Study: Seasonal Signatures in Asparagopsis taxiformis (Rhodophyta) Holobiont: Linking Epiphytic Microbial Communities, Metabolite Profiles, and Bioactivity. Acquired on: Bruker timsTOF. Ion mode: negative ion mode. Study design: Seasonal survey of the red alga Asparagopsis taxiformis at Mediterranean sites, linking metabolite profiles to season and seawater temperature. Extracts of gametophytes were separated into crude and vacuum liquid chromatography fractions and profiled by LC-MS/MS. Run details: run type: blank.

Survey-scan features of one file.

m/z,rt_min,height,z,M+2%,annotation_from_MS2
325.1849,7.16,3.4e4,1,8,
471.1416,7.18,2.1e3,-,-,
293.1786,7.22,1.2e4,1,-,
235.1346,7.22,2.1e3,-,-,
319.2317,7.25,4.6e3,-,-,
392.8559,7.29,2.7e3,-,-,
225.1864,7.41,3.1e3,-,-,
178.9033,7.41,1.9e3,-,-,
379.1926,7.41,1.7e3,-,-,
485.1572,7.41,1.7e3,-,-,
339.2007,7.43,3.4e4,1,6,
653.3019,7.48,6.0e3,1,-,
458.8286,7.48,2.0e3,-,-,
337.2062,7.50,6.2e3,-,-,
213.1864,7.50,3.5e3,-,-,
381.2323,7.64,3.8e3,-,-,
473.2830,7.66,1.9e4,1,-,
297.2440,7.68,1.8e3,-,-,
286.8912,7.71,3.4e3,-,-,
321.2111,7.75,6.4e3,-,-,
352.8636,7.78,4.0e3,-,-,
263.1661,7.81,3.1e3,-,-,
313.2751,7.85,4.7e3,-,-,
138.9107,7.85,2.3e3,-,-,
239.2020,7.87,7.7e3,-,-,
246.8986,7.87,4.3e3,-,-,
118.9519,7.87,3.1e3,-,-,
233.1551,7.89,3.8e3,-,-,
255.2334,7.91,4.4e4,1,-,
227.2021,8.00,8.6e4,1,-,
367.1643,8.05,1.7e3,-,-,
250.1453,8.11,2.7e3,-,-,
575.2051,8.12,1.6e3,-,-,
429.2140,8.17,2.1e3,-,-,
156.9550,8.17,1.7e3,-,-,
180.9265,8.19,2.4e3,-,-,
331.2881,8.26,1.6e3,-,-,
205.1601,8.28,1.9e5,1,-,
253.2178,8.33,1.3e5,1,-,
281.2492,8.33,1.0e4,-,-,
443.1423,8.35,2.4e3,-,-,
433.3335,8.37,1.7e3,-,-,
535.2126,8.39,2.7e3,-,-,
345.2834,8.39,1.8e3,-,-,
282.2529,8.41,2.2e3,-,-,
241.2176,8.46,9.4e4,1,-,
469.2394,8.48,3.9e3,-,-,
511.2518,8.48,1.8e3,-,-,
353.3067,8.52,2.7e4,1,-,C22H41O3-
430.2500,8.55,2.6e3,-,-,
134.9733,8.59,3.2e3,-,-,
433.3329,8.59,2.8e3,-,-,
343.2678,8.61,2.6e3,-,-,
341.3070,8.63,5.2e3,-,-,
487.2045,8.63,2.2e3,-,-,
527.2002,8.63,1.9e3,-,-,
691.2878,8.65,3.3e3,-,-,
489.2689,8.66,3.2e3,-,-,
279.2337,8.68,2.1e4,1,-,
429.2478,8.68,7.0e3,-,-,
484.3060,8.70,1.1e4,1,-,
365.2192,8.73,2.2e3,-,-,
327.1801,8.73,2.1e3,-,-,
690.2840,8.75,1.1e4,-,-,
267.2333,8.78,3.1e4,1,-,
351.2910,8.78,1.5e4,1,-,
481.3329,8.78,3.5e3,-,-,
369.2809,8.78,2.2e3,-,-,
270.2528,8.78,1.6e3,-,-,
341.2703,8.81,4.2e3,-,-,
534.3031,8.83,7.4e3,-,-,
467.2308,8.83,6.1e3,1,-,
489.1918,8.83,1.6e3,-,-,
677.2808,8.85,1.7e3,-,-,
521.2201,8.88,2.8e3,-,-,
678.2775,8.88,1.8e3,-,-,
284.2602,8.90,4.5e3,-,-,
255.2332,8.95,1.5e6,1,2,C16H31O2-
585.5284,8.95,1.8e4,1,-,
295.2257,8.95,5.5e3,-,-,
516.2881,8.95,5.2e3,1,-,
323.2206,8.95,4.4e3,-,-,
313.1916,8.95,4.2e3,-,-,
337.2363,8.95,4.2e3,-,-,
680.3183,8.95,3.9e3,-,-,
561.4376,8.95,3.3e3,-,-,
476.2762,8.95,2.9e3,-,-,
373.2030,8.95,2.2e3,-,-,
525.2108,8.95,1.9e3,-,-,
702.3305,8.95,1.6e3,-,-,
465.2244,8.98,5.4e3,-,-,
496.2820,8.98,2.5e3,-,-,
411.2584,8.98,2.4e3,-,-,
688.3153,8.98,1.8e3,-,-,
523.2163,9.01,1.7e3,-,-,
447.2377,9.03,4.4e3,-,-,
755.5676,9.03,3.3e3,1,-,
425.1855,9.05,1.7e3,-,-,
283.2643,9.07,2.9e3,-,-,
640.3032,9.07,2.2e3,-,-,
466.2264,9.07,1.9e3,-,-,
174.8873,9.07,1.6e3,-,-,
411.1698,9.10,1.6e3,-,-,
281.2490,9.15,1.9e5,1,3,
611.5438,9.15,3.7e3,-,-,
666.3029,9.15,1.7e3,-,-,
295.2645,9.18,1.7e4,1,-,
116.9725,9.20,3.4e3,-,-,
236.1056,9.23,1.6e3,-,-,
236.9164,9.25,4.6e3,-,-,
238.9125,9.25,1.7e3,-,-,
815.5885,9.28,1.3e4,-,-,
791.5441,9.28,6.1e3,1,-,
269.2489,9.30,1.1e5,1,-,
599.5439,9.30,3.1e3,-,-,
408.2679,9.33,3.7e4,-,-,
443.2423,9.38,7.9e4,1,-,
127.0014,9.38,2.4e3,-,-,
407.2656,9.41,1.3e5,-,-,
468.2890,9.41,1.2e4,-,-,
816.5923,9.41,6.7e3,1,-,
410.2666,9.41,3.3e3,-,-,
802.5767,9.44,2.7e3,-,-,
271.2551,9.44,2.5e3,-,-,
445.2397,9.46,3.5e4,1,-,
284.2655,9.46,5.0e3,-,-,
467.2867,9.49,3.6e4,-,-,
453.2710,9.49,2.8e4,1,11,
409.2650,9.49,1.4e4,-,-,
469.2874,9.49,4.4e3,1,-,
793.5433,9.52,2.9e3,-,-,
488.2574,9.52,1.7e3,-,-,
448.2406,9.52,1.7e3,-,-,
658.2775,9.54,1.5e4,-,-,
297.2797,9.54,3.2e3,-,-,
652.2870,9.54,2.2e3,-,-,
648.2483,9.54,1.6e3,-,-,
765.4836,9.60,2.8e3,-,-,
720.2937,9.60,2.6e3,-,-,
435.2968,9.60,2.1e3,-,-,
328.2863,9.60,2.0e3,-,-,
697.6184,9.66,4.3e3,1,-,
733.5946,9.66,3.6e3,-,-,
242.1765,9.66,2.5e3,-,-,
157.1236,9.66,2.3e3,-,-,
295.2646,9.69,1.5e5,1,-,
625.5606,9.69,3.8e3,-,-,
339.3272,9.72,2.3e4,1,-,
441.2629,9.72,7.0e3,1,-,
734.5907,9.72,3.2e3,-,-,
563.2488,9.72,2.2e3,-,-,
732.5910,9.75,8.2e3,-,-,
421.2815,9.75,2.0e3,-,-,
516.2882,9.78,1.8e4,1,-,
640.3032,9.78,1.3e4,1,-,
676.2789,9.78,1.2e4,1,32,
696.6149,9.78,9.1e3,-,-,
476.2760,9.78,7.1e3,1,-,
496.2822,9.78,6.8e3,1,-,
556.3012,9.78,5.3e3,1,-,
536.2950,9.78,3.0e3,-,-,
666.3030,9.78,2.9e3,-,-,
686.3088,9.81,1.7e5,1,6,
700.3244,9.81,9.5e4,1,7,
680.3190,9.81,4.6e3,1,-,
391.0215,9.81,4.5e3,-,-,
405.0370,9.81,4.4e3,-,-,
305.0037,9.81,2.8e3,-,-,
658.2778,9.85,2.7e4,1,-,
672.2935,9.85,1.7e4,1,-,
365.3426,9.85,5.1e3,-,-,
332.2971,9.85,4.9e3,-,-,
488.2575,9.85,3.8e3,-,-,
612.2725,9.85,2.9e3,-,-,
345.0154,9.85,2.6e3,-,-,
448.2437,9.85,2.0e3,-,-,
283.2645,9.91,9.0e5,1,2,
613.5600,9.91,2.4e4,1,-,
757.6551,9.91,4.2e3,-,-,
540.2714,9.91,2.8e3,-,-,
220.1471,9.97,2.2e3,-,-,
479.3747,10.03,3.1e3,-,-,
903.6234,10.03,2.4e3,-,-,
309.2802,10.03,2.1e3,-,-,
949.6096,10.06,2.2e3,-,-,
367.3586,10.11,6.9e4,1,4,
644.5262,10.11,3.4e3,1,-,
218.8311,10.11,3.0e3,-,-,
165.0411,10.11,2.6e3,-,-,
697.6530,10.11,2.2e3,-,-,
953.5975,10.15,5.2e3,1,51,
392.3122,10.15,3.0e3,-,-,
917.6200,10.15,2.4e3,1,-,
451.2935,10.18,1.2e4,1,-,
977.6422,10.18,1.0e4,1,20,
963.6263,10.18,6.0e3,1,-,
720.2956,10.18,5.1e3,-,-,
328.2863,10.18,4.2e3,-,-,
555.2675,10.18,2.4e3,-,-,
621.4842,10.18,1.7e3,-,-,
